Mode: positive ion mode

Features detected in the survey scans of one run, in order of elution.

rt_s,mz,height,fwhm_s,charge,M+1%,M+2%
1069,897.435,1.3e2,3,-,-,-
1069,801.418,9.7e1,3,-,-,-
1069,376.797,8.4e1,3,-,-,-
1069,102.508,7.4e1,4,-,-,-
1069,105.959,7.3e1,7,-,-,-
1069,478.327,6.9e1,2,-,-,-
1070,267.894,1.7e2,4,-,-,-
1070,111.521,1.3e2,4,-,-,-
1070,248.862,1.2e2,3,-,-,-
1070,595.471,1.0e2,4,-,-,-
1070,112.519,7.2e1,7,-,-,-
1070,244.890,6.3e1,3,-,-,-
1070,573.482,5.9e1,3,-,-,-
1070,161.972,5.1e1,3,-,-,-
1070,146.984,8.0e1,5,-,-,-
1071,223.988,1.3e2,6,-,-,-
1071,153.961,1.2e2,5,-,-,-
1071,110.978,9.1e1,6,-,-,-
1071,112.967,7.9e1,4,-,-,-
1071,493.743,6.7e1,5,-,-,-
1071,239.899,5.6e1,4,-,-,-
1071,285.908,4.6e1,5,-,-,-
1071,496.245,1.2e2,6,2,65,-
1071,155.971,1.1e2,8,-,-,-
1071,195.994,8.6e1,5,-,-,-
1071,108.517,3.5e1,4,-,-,-
1072,124.961,9.5e1,8,-,-,-
1072,108.963,1.7e2,9,-,-,-
1072,126.970,1.1e2,10,-,-,-
1073,176.954,1.3e2,3,-,-,-
1073,179.994,3.9e1,5,-,-,-
1073,177.056,3.6e1,9,-,-,-
1073,149.990,1.1e2,9,-,-,-
1073,201.977,7.2e1,2,-,-,-
1074,241.882,6.6e1,10,-,-,-
1074,300.884,8.3e1,8,-,-,-
1074,296.866,5.7e1,4,-,-,-
1074,110.952,5.4e1,3,-,-,-
1074,272.894,5.3e1,5,-,-,-
1074,266.883,4.0e1,6,-,-,-
